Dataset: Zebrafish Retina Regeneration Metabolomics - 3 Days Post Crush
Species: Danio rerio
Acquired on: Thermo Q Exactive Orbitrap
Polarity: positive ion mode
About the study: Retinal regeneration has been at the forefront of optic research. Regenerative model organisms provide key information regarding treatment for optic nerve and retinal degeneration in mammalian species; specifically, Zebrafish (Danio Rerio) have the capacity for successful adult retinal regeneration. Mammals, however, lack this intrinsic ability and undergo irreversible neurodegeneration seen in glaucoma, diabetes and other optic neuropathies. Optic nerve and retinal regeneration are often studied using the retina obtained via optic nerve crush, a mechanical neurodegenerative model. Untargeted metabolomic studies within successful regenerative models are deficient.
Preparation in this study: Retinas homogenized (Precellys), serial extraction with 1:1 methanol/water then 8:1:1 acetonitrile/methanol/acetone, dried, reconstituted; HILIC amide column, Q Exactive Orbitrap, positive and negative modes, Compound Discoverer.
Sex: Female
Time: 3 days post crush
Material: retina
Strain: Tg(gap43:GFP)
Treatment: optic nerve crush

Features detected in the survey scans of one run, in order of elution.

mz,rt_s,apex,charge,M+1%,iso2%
236.222,157,2.0e5,-,-,-
247.227,157,1.5e5,-,-,-
73.029,157,1.4e5,-,-,-
272.100,158,2.8e6,1,11,-
311.114,158,9.1e5,-,-,-
121.966,158,8.1e5,-,-,-
193.097,158,4.9e5,-,-,-
105.954,158,4.5e5,-,-,-
132.102,158,4.2e5,-,-,-
135.092,158,3.1e5,-,-,-
160.133,158,2.7e5,-,-,-
176.118,158,2.0e5,-,-,-
303.170,160,2.2e5,-,-,-
134.096,160,2.0e5,-,-,-
172.144,161,8.4e5,-,-,-
272.185,161,5.9e5,1,19,-
124.103,161,2.8e5,-,-,-
110.035,161,2.5e5,-,-,-
158.096,161,2.5e5,-,-,-
276.261,161,1.5e5,-,-,-
174.022,162,1.9e5,-,-,-
124.097,162,1.5e5,-,-,-
219.195,163,4.6e5,-,-,-
163.133,163,4.6e5,-,-,-
184.170,163,4.5e5,-,-,-
268.057,163,1.6e5,-,-,-
136.022,164,1.2e6,1,11,-
170.129,164,5.4e5,1,19,-
109.084,164,4.7e5,-,-,-
295.104,164,2.7e5,-,-,-
268.089,164,2.1e5,-,-,-
117.102,164,1.6e5,-,-,-
268.110,165,9.7e5,-,-,-
270.315,165,3.9e5,-,-,-
149.977,165,1.8e5,-,-,-
430.138,165,1.7e5,-,-,-
137.043,166,2.6e6,-,-,-
257.113,166,8.8e5,1,15,-
114.128,166,7.7e5,-,-,-
244.191,166,6.5e5,1,18,-
372.077,166,5.5e5,-,-,-
258.069,166,4.7e5,-,-,-
136.105,166,2.9e5,-,-,-
332.331,166,2.7e5,-,-,-
282.156,166,2.1e5,-,-,-
223.173,166,2.1e5,-,-,-
302.196,166,1.9e5,-,-,-
305.268,166,1.9e5,-,-,-
172.112,166,1.9e5,-,-,-
169.122,166,1.4e5,-,-,-
360.362,167,3.0e5,-,-,-
406.148,167,2.1e5,-,-,-
268.151,167,1.5e5,-,-,-
174.091,168,3.2e6,1,11,-
294.100,168,2.4e6,-,-,-
182.104,168,9.8e5,-,-,-
293.104,168,6.8e5,-,-,-
137.115,168,5.2e5,-,-,-
206.067,168,2.6e5,-,-,-
137.107,168,2.4e5,-,-,-
191.118,169,2.5e6,1,16,-
327.156,169,1.4e6,1,19,-
144.081,169,6.0e5,-,-,-
127.073,169,4.3e5,-,-,-
86.061,169,4.0e5,-,-,-
206.129,169,3.6e5,-,-,-
138.066,169,2.1e5,-,-,-
224.201,169,2.1e5,-,-,-
71.013,169,1.5e5,-,-,-
134.071,170,1.2e6,-,-,-
173.107,170,1.1e6,1,16,-
348.210,170,9.2e5,1,23,-
73.029,170,2.8e5,-,-,-
226.159,170,2.2e5,-,-,-
121.089,170,1.9e5,-,-,-
371.081,170,1.8e5,-,-,-
151.123,170,1.7e5,-,-,-
100.076,171,2.0e6,-,-,-
163.133,171,5.1e5,-,-,-
67.025,171,3.9e5,-,-,-
543.186,171,3.7e5,1,30,-
405.139,171,3.5e5,-,-,-
789.545,171,1.8e5,-,-,-
87.726,171,1.4e5,-,-,-
182.104,172,9.0e5,-,-,-
137.029,172,7.3e5,-,-,-
137.060,172,6.9e5,-,-,-
148.112,172,5.4e5,-,-,-
179.137,172,3.3e5,-,-,-
251.185,172,2.9e5,-,-,-
309.145,172,2.9e5,-,-,-
178.072,172,2.4e5,-,-,-
152.128,172,1.9e5,-,-,-
235.137,172,1.9e5,-,-,-
399.246,172,1.7e5,-,-,-
332.135,172,1.4e5,-,-,-
268.111,173,1.3e6,-,-,-
178.159,173,9.9e5,1,15,-
520.159,173,5.2e5,1,26,-
126.128,173,4.1e5,-,-,-
268.097,174,1.4e6,-,-,-
196.097,174,4.6e5,-,-,-
123.094,174,3.4e5,-,-,-
136.038,174,2.8e5,-,-,-
242.284,174,2.6e5,-,-,-
186.102,174,2.3e5,-,-,-
519.163,174,1.7e5,-,-,-
94.040,174,1.4e5,-,-,-
268.098,175,1.0e6,-,-,-
295.094,175,5.2e5,-,-,-
173.081,175,4.2e5,-,-,-
172.097,175,4.1e5,-,-,-
193.143,175,2.7e5,-,-,-
138.046,175,2.7e5,-,-,-
200.107,175,1.7e5,-,-,-
127.112,175,1.5e5,-,-,-
164.143,177,3.2e6,1,14,-
119.035,177,1.2e6,-,-,-
113.035,177,1.0e6,-,-,-
311.117,177,7.3e5,-,-,-
151.131,177,6.4e5,-,-,-
163.133,177,4.7e5,-,-,-
144.138,177,4.0e5,-,-,-
408.077,177,3.9e5,1,27,-
80.050,177,1.8e5,-,-,-
151.112,177,1.6e5,-,-,-
107.073,177,1.5e5,-,-,-
176.082,177,1.4e5,-,-,-
216.196,178,6.7e5,-,-,-
147.102,178,3.8e5,-,-,-
137.058,178,2.8e5,-,-,-
235.169,178,2.3e5,-,-,-
212.143,178,2.1e5,-,-,-
300.217,178,1.9e5,-,-,-
121.086,178,1.7e5,-,-,-
377.145,178,1.6e5,-,-,-
224.092,178,1.4e5,-,-,-
208.108,178,1.4e5,-,-,-
245.077,178,1.4e5,-,-,-
202.180,179,3.8e5,-,-,-
67.030,179,2.8e5,-,-,-
198.160,179,1.6e5,-,-,-
157.122,179,1.5e5,-,-,-
339.134,180,1.5e6,-,-,-
272.150,180,7.9e5,1,16,-
110.035,180,7.0e5,-,-,-
160.025,180,6.9e5,-,-,-
116.144,180,4.5e5,-,-,-
220.182,180,4.3e5,-,-,-
160.108,180,1.9e5,-,-,-
316.321,180,1.7e5,-,-,-
379.248,180,1.6e5,-,-,-
336.310,180,1.5e5,-,-,-
287.150,181,2.9e6,-,-,-
119.086,181,2.0e6,1,11,-
335.006,181,1.5e6,1,13,45
274.081,181,8.1e5,1,16,-
91.055,181,7.0e5,-,-,-
288.289,181,4.6e5,-,-,-
127.073,181,4.5e5,-,-,-
296.063,181,4.2e5,-,-,-
392.287,181,3.1e5,-,-,-
167.091,181,2.5e5,-,-,-
277.191,181,1.9e5,-,-,-
145.076,181,1.9e5,-,-,-
312.217,181,1.8e5,-,-,-
162.102,181,1.6e5,-,-,-
241.992,181,1.5e5,-,-,-
83.086,181,1.4e5,-,-,-
175.002,182,2.7e6,1,7,8
346.222,182,1.5e6,1,30,-
195.099,182,9.4e5,-,-,-
348.191,182,6.8e5,1,30,-
163.133,182,5.4e5,-,-,-
106.087,182,3.4e5,-,-,-
171.113,182,2.8e5,-,-,-
132.077,182,2.3e5,-,-,-
165.112,182,2.2e5,-,-,-
214.089,182,2.1e5,-,-,-
284.294,182,1.7e5,-,-,-
267.181,182,1.6e5,-,-,-
277.974,182,1.6e5,-,-,-
340.137,183,3.0e5,-,-,-
239.994,183,2.3e5,-,-,-
139.123,183,1.5e5,-,-,-
278.269,183,1.5e5,-,-,-
289.067,183,1.4e5,-,-,-
236.150,184,6.8e5,1,18,-
162.128,184,3.6e5,-,-,-
90.092,184,2.8e5,-,-,-
319.284,184,2.6e5,-,-,-
131.107,184,2.0e5,-,-,-
143.107,184,1.6e5,-,-,-
275.091,184,1.5e5,-,-,-
137.063,185,5.7e5,-,-,-
239.175,185,2.2e5,-,-,-
411.113,185,2.1e5,-,-,-
789.540,185,1.8e5,-,-,-
195.076,185,1.8e5,-,-,-
198.044,186,7.9e5,-,-,-
188.128,186,7.4e5,-,-,-
137.050,186,7.0e5,-,-,-
172.144,186,4.9e5,-,-,-
80.025,186,1.8e5,-,-,-
88.113,186,1.8e5,-,-,-
153.127,186,1.7e5,-,-,-
144.048,186,1.6e5,-,-,-
250.130,186,1.4e5,-,-,-
203.139,187,4.6e5,-,-,-
230.165,188,1.4e5,-,-,-
181.010,189,5.6e5,-,-,-
72.081,189,3.5e5,-,-,-
209.086,189,2.6e5,-,-,-
789.563,189,1.9e5,-,-,-
130.065,189,1.6e5,-,-,-
287.150,190,2.6e6,-,-,-
153.041,190,2.0e6,-,-,-
102.101,190,6.7e5,-,-,-
102.123,190,6.3e5,-,-,-
102.142,190,3.5e5,-,-,-
102.155,190,3.0e5,-,-,-
286.201,190,1.8e5,-,-,-
141.959,190,1.7e5,-,-,-
242.100,190,1.6e5,-,-,-
210.185,190,1.5e5,-,-,-
174.091,191,1.4e6,1,18,-
102.134,191,6.2e5,-,-,-
102.122,191,5.3e5,-,-,-
302.111,191,4.0e5,-,-,-
166.068,191,3.9e5,-,-,-
214.155,191,2.0e5,-,-,-
302.196,191,1.6e5,-,-,-
241.222,191,1.5e5,-,-,-
131.070,191,1.4e5,-,-,-
189.073,192,2.7e6,1,10,-
164.057,192,1.9e6,-,-,-
167.091,192,1.6e6,1,8,-
87.045,192,6.5e5,-,-,-
149.081,192,1.6e5,-,-,-
208.083,193,2.0e6,-,-,-
191.118,193,9.1e5,1,14,-
195.149,193,4.4e5,-,-,-
163.133,193,3.9e5,-,-,-
327.156,193,3.8e5,-,-,-
275.075,193,3.1e5,-,-,-
144.081,193,2.8e5,-,-,-
247.042,193,2.8e5,-,-,-
311.153,193,2.6e5,-,-,-
184.118,193,2.0e5,-,-,-
201.102,193,1.8e5,-,-,-
147.114,193,1.7e5,-,-,-
217.155,193,1.6e5,-,-,-
173.107,194,6.1e5,-,-,-
239.225,194,4.0e5,-,-,-
311.117,194,3.8e5,-,-,-
181.053,194,3.6e5,-,-,-
297.082,194,3.2e5,-,-,-
149.046,194,1.9e5,-,-,-
101.096,194,1.4e5,-,-,-
167.091,195,1.4e6,-,-,-
340.063,195,2.2e5,-,-,-
264.142,195,2.0e5,-,-,-
184.144,195,1.7e5,-,-,-
296.099,196,3.1e6,1,16,-
224.125,196,9.2e5,1,12,-
463.193,196,6.7e5,1,27,-
263.139,196,6.3e5,-,-,-
72.081,196,3.4e5,-,-,-
613.172,196,2.8e5,-,-,-
301.139,196,2.5e5,-,-,-
253.093,196,2.0e5,-,-,-
105.034,196,1.5e5,-,-,-
102.139,197,6.1e5,-,-,-
102.117,197,5.4e5,-,-,-
334.054,197,5.1e5,-,-,-
102.142,197,3.8e5,-,-,-
112.051,197,2.9e5,-,-,-
483.145,197,2.6e5,-,-,-
145.076,197,1.7e5,-,-,-
311.061,197,1.6e5,-,-,-
139.112,197,1.4e5,-,-,-
163.042,197,1.4e5,-,-,-
165.060,197,1.4e5,-,-,-
152.057,197,1.4e5,-,-,-
267.127,198,2.6e5,-,-,-
137.132,198,2.4e5,-,-,-
258.108,198,1.4e5,-,-,-
139.123,198,1.4e5,-,-,-
130.086,200,2.2e6,1,9,-
166.075,200,6.0e5,-,-,-
232.108,200,4.8e5,-,-,-
186.039,200,2.9e5,-,-,-
166.078,200,2.8e5,-,-,-
178.097,200,2.8e5,-,-,-
267.145,200,2.0e5,-,-,-
322.077,200,1.8e5,-,-,-
136.052,200,1.7e5,-,-,-
123.080,200,1.5e5,-,-,-
333.167,201,2.8e6,1,17,-
167.069,201,2.0e6,1,8,-
324.093,201,8.3e5,1,16,-
272.092,201,4.0e5,-,-,-
158.129,201,3.7e5,-,-,-
184.064,201,2.4e5,-,-,-
226.093,201,1.8e5,-,-,-
189.051,201,1.7e5,-,-,-
391.147,201,1.5e5,-,-,-
395.057,201,1.4e5,-,-,-
331.137,202,2.3e6,1,13,-
192.113,202,2.0e6,1,12,8
100.113,202,1.6e6,1,8,-
146.092,202,7.1e5,-,-,-
149.117,202,4.6e5,-,-,-
343.295,202,3.1e5,-,-,-
122.099,202,2.9e5,-,-,-
348.192,202,2.6e5,-,-,-
149.046,202,2.4e5,-,-,-
327.101,202,1.9e5,-,-,-
269.020,202,1.5e5,-,-,-
288.134,202,1.4e5,-,-,-
118.123,203,1.9e6,1,7,-
175.023,203,1.4e6,-,-,-
353.119,203,1.0e6,1,15,-
204.028,203,6.4e5,-,-,-
226.082,203,5.2e5,-,-,-
307.206,203,3.0e5,-,-,-
393.059,203,2.8e5,-,-,-
210.036,203,1.5e5,-,-,-
631.123,204,1.9e6,1,23,-
100.076,204,1.3e6,-,-,-
250.105,204,1.0e6,-,-,-
479.089,204,7.6e5,1,18,-
200.103,204,7.1e5,-,-,-
327.056,204,6.7e5,-,-,-
219.113,204,5.8e5,-,-,-
104.107,204,3.3e5,-,-,-
260.116,204,2.9e5,-,-,-
111.092,204,2.4e5,-,-,-
138.066,204,2.1e5,-,-,-
81.045,204,1.9e5,-,-,-
189.123,204,1.9e5,-,-,-
340.087,204,1.6e5,-,-,-
109.101,204,1.5e5,-,-,-
402.212,205,6.8e5,-,-,-
293.243,205,6.5e5,1,16,-
197.005,205,6.3e5,-,-,-
201.123,205,2.9e5,-,-,-
280.128,205,2.0e5,-,-,-
114.064,206,3.0e6,-,-,-
181.133,206,7.0e5,1,9,-
212.103,206,4.2e5,-,-,-
301.113,206,4.0e5,-,-,-
350.206,206,4.0e5,2,33,-
339.141,206,3.8e5,-,-,-
274.201,206,3.4e5,-,-,-
221.153,206,3.3e5,-,-,-
154.038,206,3.0e5,-,-,-
166.123,206,2.5e5,-,-,-
227.138,206,1.6e5,-,-,-
86.072,207,1.4e6,-,-,-
73.065,207,6.2e5,-,-,-
113.108,207,4.8e5,-,-,-
227.118,207,4.7e5,-,-,-
834.600,207,2.9e5,-,-,-
806.568,207,2.8e5,-,-,-
288.081,207,2.3e5,-,-,-
173.123,207,2.2e5,-,-,-
228.133,207,1.4e5,-,-,-
111.117,208,3.0e5,-,-,-
99.081,208,2.9e5,-,-,-
144.138,209,2.1e6,1,7,-
103.132,209,1.7e6,-,-,-
233.124,209,1.1e6,1,14,-
339.134,209,1.0e6,1,25,-
291.045,209,4.4e5,-,-,-
121.059,209,3.1e5,-,-,-
789.546,209,1.5e5,-,-,-
175.123,209,1.5e5,-,-,-
172.119,210,3.1e6,-,-,-
249.107,210,2.7e6,1,9,-
228.122,210,2.0e6,1,10,-
86.072,210,1.5e6,-,-,-
289.047,210,1.1e6,-,-,-
152.022,210,5.6e5,-,-,-
223.063,210,3.2e5,-,-,-
99.043,210,2.3e5,-,-,-
188.164,210,2.1e5,-,-,-
236.164,210,1.8e5,-,-,-
138.103,211,1.5e6,1,10,-
192.159,211,3.9e5,-,-,-
87.722,211,1.8e5,-,-,-
163.133,212,4.1e5,-,-,-
98.072,212,4.0e5,-,-,-
83.061,212,3.7e5,-,-,-
119.049,212,3.3e5,-,-,-
235.169,212,2.6e5,-,-,-
123.117,212,1.5e5,-,-,-
125.096,212,1.4e5,-,-,-
760.585,213,1.5e6,1,38,-
100.076,213,1.3e6,-,-,-
